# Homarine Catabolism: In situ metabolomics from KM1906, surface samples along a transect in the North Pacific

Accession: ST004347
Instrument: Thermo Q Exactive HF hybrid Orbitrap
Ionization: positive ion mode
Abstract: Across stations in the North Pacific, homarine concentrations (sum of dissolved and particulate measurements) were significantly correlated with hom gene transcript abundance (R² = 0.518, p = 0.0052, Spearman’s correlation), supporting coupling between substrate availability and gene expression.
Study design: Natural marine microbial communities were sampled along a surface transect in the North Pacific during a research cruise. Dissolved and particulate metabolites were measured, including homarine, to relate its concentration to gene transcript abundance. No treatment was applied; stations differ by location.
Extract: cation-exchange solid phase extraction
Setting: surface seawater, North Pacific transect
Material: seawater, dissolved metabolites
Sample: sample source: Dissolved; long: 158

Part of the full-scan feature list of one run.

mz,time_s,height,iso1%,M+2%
434.137,746,6.9e4,-,-
60.058,746,5.2e4,-,-
142.038,746,4.4e4,-,-
174.040,746,3.4e4,-,-
462.124,746,3.0e4,-,-
398.124,746,2.8e4,-,-
418.160,746,2.2e4,-,-
417.126,746,2.0e4,-,-
435.105,746,1.8e4,-,-
102.046,746,1.6e4,-,-
730.299,747,4.2e4,-,-
337.153,747,4.2e4,-,-
649.108,747,2.9e4,-,-
477.104,747,2.3e4,-,-
755.044,747,2.1e4,-,-
114.043,747,1.7e4,-,-
188.128,747,1.5e4,-,-
588.234,748,6.5e4,-,-
726.346,748,4.3e4,-,-
77.039,748,2.9e4,-,-
460.125,748,2.9e4,-,-
481.120,748,2.1e4,-,-
161.129,748,2.0e4,-,-
92.071,748,1.7e4,-,-
136.062,748,1.6e4,-,-
212.165,748,1.5e4,-,-
151.070,748,1.4e4,-,-
400.222,749,4.7e4,-,-
520.176,749,2.5e4,-,-
212.045,749,2.3e4,-,-
374.195,750,5.0e4,-,-
515.163,750,4.1e4,-,-
495.116,750,2.7e4,-,-
176.067,750,2.6e4,-,-
226.047,750,2.4e4,-,-
392.116,750,2.0e4,-,-
204.979,750,1.8e4,-,-
228.105,750,1.4e4,-,-
543.162,751,6.5e4,-,-
243.059,751,5.4e4,-,-
375.139,751,4.2e4,-,-
593.133,751,3.5e4,-,-
89.042,751,2.6e4,-,-
537.145,751,2.5e4,-,-
208.049,751,2.3e4,-,-
455.123,751,1.9e4,-,-
242.025,751,1.8e4,-,-
374.137,751,1.7e4,-,-
627.145,751,1.5e4,-,-
571.152,752,7.4e4,-,-
311.057,752,4.9e4,-,-
265.041,752,3.6e4,-,-
333.039,752,3.1e4,-,-
815.284,752,1.8e4,-,-
346.066,752,1.8e4,-,-
156.102,752,1.5e4,-,-
224.014,753,3.8e4,-,-
202.032,753,3.3e4,-,-
162.998,753,2.7e4,-,-
124.042,753,2.0e4,-,-
370.184,753,1.7e4,-,-
122.060,753,1.6e4,-,-
264.007,754,3.2e4,-,-
181.011,754,2.2e4,-,-
260.055,754,2.0e4,-,-
548.165,754,1.5e4,-,-
544.214,755,5.0e4,-,-
228.998,755,5.0e4,-,-
184.980,755,1.9e4,-,-
361.028,755,1.7e4,-,-
183.102,755,1.7e4,-,-
197.009,755,1.4e4,-,-
172.024,757,3.8e4,-,-
293.031,757,2.9e4,-,-
202.144,757,1.8e4,-,-
440.906,757,1.5e4,-,-
218.990,757,1.5e4,-,-
258.021,758,2.4e4,-,-
313.983,758,1.6e4,-,-
190.057,759,4.6e4,-,-
215.988,759,3.1e4,-,-
232.968,759,2.2e4,-,-
227.288,759,1.7e4,-,-
126.019,759,1.6e4,-,-
235.081,759,1.5e4,-,-
236.039,760,2.1e4,-,-
128.082,760,1.7e4,-,-
252.004,760,1.6e4,-,-
278.969,761,3.3e4,-,-
93.045,761,2.1e4,-,-
127.112,761,1.6e4,-,-
130.061,761,1.4e4,-,-
77.039,762,3.2e4,-,-
212.055,764,1.4e4,-,-
300.885,765,7.1e4,-,-
452.881,765,1.8e4,-,-
375.887,766,2.6e4,-,-
360.324,766,1.4e4,-,-
353.906,767,2.7e4,-,-
186.944,767,2.2e4,-,-
300.977,767,2.0e4,-,-
241.003,767,1.6e4,-,-
416.847,768,2.5e4,-,-
358.877,768,1.8e4,-,-
182.165,769,2.2e4,-,-
188.128,769,1.8e4,-,-
470.938,769,1.6e4,-,-
374.854,770,1.7e4,-,-
132.077,770,1.6e4,-,-
144.081,770,1.6e4,-,-
90.055,770,1.5e4,-,-
279.903,770,2.8e4,-,-
127.112,770,1.4e4,-,-
170.118,770,1.4e4,-,-
159.065,770,1.4e4,-,-
274.894,771,2.9e4,-,-
360.180,771,1.8e4,-,-
135.067,771,1.5e4,-,-
381.298,771,1.5e4,-,-
109.065,771,1.4e4,-,-
438.829,772,1.9e4,-,-
241.059,772,1.9e4,-,-
378.863,773,4.0e4,-,-
136.950,773,3.5e4,-,-
360.852,773,1.9e4,-,-
157.122,773,1.8e4,-,-
302.882,773,1.7e4,-,-
299.943,773,1.5e4,-,-
318.896,773,1.5e4,-,-
140.959,774,6.8e4,-,-
457.880,774,2.1e4,-,-
143.011,774,1.8e4,-,-
334.090,774,1.7e4,-,-
243.207,774,1.4e4,-,-
315.921,775,4.0e4,-,-
316.955,775,2.6e4,-,-
240.918,777,6.3e4,-,-
166.065,777,1.7e4,-,-
97.051,778,1.9e4,-,-
93.070,778,1.5e4,-,-
106.972,779,2.6e4,-,-
380.859,779,2.3e4,-,-
502.881,779,1.8e4,-,-
107.061,779,1.7e4,-,-
151.097,779,1.7e4,-,-
301.884,779,1.6e4,-,-
108.045,779,1.5e4,-,-
227.201,779,1.5e4,-,-
124.051,780,2.1e4,-,-
127.087,780,1.6e4,-,-
73.040,781,1.7e4,-,-
155.118,781,1.5e4,-,-
384.359,781,1.4e4,-,-
460.855,782,2.0e4,-,-
198.950,782,1.5e4,-,-
366.373,782,1.5e4,-,-
280.900,783,3.0e4,-,-
86.097,783,1.9e4,-,-
353.936,783,1.8e4,-,-
75.094,783,1.8e4,-,-
124.041,784,1.8e4,-,-
89.060,784,1.6e4,-,-
106.066,784,1.5e4,-,-
620.781,785,1.5e4,-,-
274.910,785,2.6e4,-,-
468.942,785,1.7e4,-,-
139.050,785,1.5e4,-,-
261.143,785,1.4e4,-,-
202.933,786,2.2e4,-,-
193.095,786,2.0e4,-,-
314.886,786,2.0e4,-,-
322.867,786,1.9e4,-,-
178.993,786,1.8e4,-,-
547.916,786,1.6e4,-,-
335.978,787,3.9e4,-,-
114.067,787,2.2e4,-,-
358.201,787,1.7e4,-,-
98.060,787,1.5e4,-,-
275.143,787,1.5e4,-,-
329.280,788,1.7e4,-,-
318.896,789,1.6e4,-,-
219.936,789,1.4e4,-,-
191.988,790,7.1e4,-,-
473.898,790,2.3e4,-,-
275.928,791,3.7e4,-,-
338.870,791,3.0e4,-,-
296.918,791,2.0e4,-,-
252.046,791,1.8e4,-,-
149.117,791,1.6e4,-,-
304.937,791,1.5e4,-,-
186.149,791,1.5e4,-,-
124.041,791,1.5e4,-,-
288.290,791,1.4e4,-,-
252.144,792,1.5e4,-,-
423.903,792,1.5e4,-,-
184.920,792,1.4e4,-,-
235.081,794,1.8e4,-,-
71.050,794,1.5e4,-,-
480.861,795,2.0e4,-,-
198.965,795,1.4e4,-,-
213.970,796,2.1e4,-,-
111.081,796,1.7e4,-,-
66.035,796,1.6e4,-,-
96.958,797,6.3e4,-,-
556.843,797,2.1e4,-,-
380.858,797,1.9e4,-,-
179.010,797,1.5e4,-,-
301.884,797,1.5e4,-,-
179.064,798,2.0e4,-,-
435.951,798,1.7e4,-,-
227.289,798,1.7e4,-,-
76.076,798,1.5e4,-,-
129.091,798,1.4e4,-,-
171.959,798,1.4e4,-,-
105.043,799,5.3e4,-,-
170.154,800,1.8e4,-,-
458.913,800,1.4e4,-,-
120.972,800,2.5e4,-,-
299.943,800,1.7e4,-,-
596.879,800,1.6e4,-,-
202.180,800,1.5e4,-,-
462.147,800,1.5e4,-,-
175.054,800,1.4e4,-,-
395.920,801,3.7e4,-,-
392.960,801,2.9e4,-,-
340.348,801,1.5e4,-,-
249.185,802,1.7e4,-,-
121.101,802,1.5e4,-,-
144.081,802,1.5e4,-,-
72.045,802,1.4e4,-,-
268.893,803,3.4e4,-,-
109.076,803,1.8e4,-,-
300.977,803,1.6e4,-,-
393.958,804,1.9e4,-,-
244.947,805,2.2e4,-,-
218.009,805,2.1e4,-,-
136.076,805,1.6e4,-,-
181.011,805,1.6e4,-,-
210.196,805,1.5e4,-,-
288.290,805,1.5e4,-,-
214.906,805,1.4e4,-,-
200.983,806,6.0e4,-,-
457.880,806,2.9e4,-,-
188.128,806,2.0e4,-,-
241.059,806,1.7e4,-,-
203.956,807,6.4e4,-,-
222.964,807,4.0e4,-,-
78.956,807,3.7e4,-,-
97.085,807,1.7e4,-,-
582.839,807,1.6e4,-,-
314.147,807,1.6e4,-,-
140.107,807,1.5e4,-,-
478.866,808,7.3e4,-,-
399.891,808,6.9e4,-,-
382.877,808,6.2e4,-,-
422.870,808,5.4e4,34,-
469.939,808,5.3e4,-,-
402.885,808,3.7e4,-,-
476.891,808,2.8e4,-,-
477.869,808,2.0e4,-,-
404.859,808,2.0e4,-,-
357.880,808,1.9e4,-,-
139.050,808,1.9e4,-,-
164.921,808,1.9e4,-,-
381.880,808,1.8e4,-,-
344.892,808,1.7e4,-,-
183.102,808,1.5e4,-,-
552.871,809,3.7e4,-,-
157.029,809,3.6e4,-,-
323.910,809,2.1e4,-,-
600.850,809,1.6e4,-,-
212.936,809,1.5e4,-,-
423.904,809,1.5e4,-,-
364.867,810,1.6e4,-,-
363.002,810,1.5e4,-,-
122.007,811,3.1e4,-,-
390.964,811,2.9e4,-,-
227.285,812,1.6e4,-,-
304.900,813,3.1e4,-,-
77.039,814,3.2e4,-,-
321.914,814,2.4e4,-,-
482.837,814,2.3e4,-,-
468.942,814,1.6e4,-,-
73.065,815,1.9e4,-,-
261.143,815,1.6e4,-,-
185.154,815,1.6e4,-,-
202.180,815,1.5e4,-,-
93.045,816,2.3e4,-,-
158.118,817,1.5e4,-,-
440.906,818,1.9e4,-,-
360.181,818,1.5e4,-,-
518.902,818,1.5e4,-,-
401.887,819,6.0e4,-,-
475.894,819,3.0e4,-,-
479.864,820,2.6e4,-,-
522.873,820,1.6e4,-,-
484.870,820,1.5e4,-,-
220.925,821,4.8e4,-,-
244.933,821,2.2e4,-,-
209.154,821,1.5e4,-,-
77.039,824,2.9e4,-,-
212.212,825,1.5e4,-,-
288.290,827,1.5e4,-,-
456.883,828,3.4e4,-,-
416.862,828,1.7e4,-,-
144.081,828,1.6e4,-,-
308.939,829,3.7e4,-,-
124.041,829,1.6e4,-,-
73.077,829,1.5e4,-,-
451.928,829,1.4e4,-,-
462.147,829,1.4e4,-,-
77.039,830,3.1e4,-,-
309.973,830,3.1e4,-,-
642.874,830,1.8e4,-,-
318.939,831,4.7e4,-,-
150.091,831,1.8e4,-,-
284.295,831,1.7e4,-,-
343.154,831,1.7e4,-,-
109.076,831,1.6e4,-,-
100.040,831,1.6e4,-,-
289.248,831,1.5e4,-,-
364.028,831,4.8e4,-,-
524.904,831,4.1e4,-,-
362.993,831,2.8e4,-,-
214.905,831,1.5e4,-,-
348.050,831,1.5e4,-,-
128.082,831,1.4e4,-,-
321.967,832,3.2e4,-,-
384.403,832,2.0e4,-,-
215.164,832,1.8e4,-,-
202.144,832,1.6e4,-,-
101.080,832,1.5e4,-,-
680.859,832,1.5e4,-,-
470.940,833,6.3e4,-,-
270.041,833,3.2e4,-,-
542.915,833,2.9e4,-,-
364.935,833,2.2e4,-,-
127.112,833,1.6e4,-,-
286.957,834,4.2e4,-,-
465.985,834,3.0e4,-,-
262.939,834,2.8e4,-,-
578.868,834,1.9e4,-,-
416.373,834,1.5e4,-,-
284.921,836,1.5e4,-,-
248.961,837,1.8e4,-,-
98.061,837,1.4e4,-,-
500.891,838,2.0e4,-,-
317.943,838,1.6e4,-,-
602.881,839,3.0e4,-,-
77.039,839,2.9e4,-,-
387.939,839,2.7e4,-,-
420.930,839,2.0e4,-,-
396.395,839,1.7e4,-,-
314.147,839,1.6e4,-,-
209.154,839,1.5e4,-,-
313.984,840,2.9e4,-,-
195.088,840,1.8e4,-,-
582.839,842,1.7e4,-,-
256.165,842,1.6e4,-,-
72.045,843,1.6e4,-,-
323.910,843,1.5e4,-,-
135.067,843,1.5e4,-,-
142.948,844,4.5e4,-,-
362.929,844,1.6e4,-,-
435.951,846,1.7e4,-,-
124.041,846,1.6e4,-,-
109.065,846,1.6e4,-,-
596.878,846,1.4e4,-,-
178.123,847,1.9e4,-,-
315.301,847,1.6e4,-,-
172.097,847,1.5e4,-,-
149.117,847,1.4e4,-,-
164.930,848,2.9e4,-,-
140.082,848,2.5e4,-,-
231.951,848,2.3e4,-,-
369.135,848,1.6e4,-,-
175.993,848,1.5e4,-,-
156.102,849,1.6e4,-,-
227.183,849,1.5e4,-,-
230.916,849,1.5e4,-,-
518.901,849,1.4e4,-,-
172.923,849,1.4e4,-,-
211.003,849,1.4e4,-,-
196.941,850,3.2e4,-,-
232.985,850,3.1e4,-,-
338.885,850,2.0e4,-,-
109.076,853,1.6e4,-,-
180.894,854,3.3e4,-,-
239.923,854,3.2e4,-,-
357.099,854,2.3e4,-,-
520.837,854,2.2e4,-,-
136.076,854,1.7e4,-,-
88.087,854,1.5e4,-,-
498.856,855,5.4e4,26,-
420.878,855,5.0e4,-,-
204.913,855,4.7e4,-,-
378.906,855,4.5e4,-,-
342.900,855,3.4e4,-,-
276.898,855,3.0e4,-,-
520.355,855,2.9e4,-,-
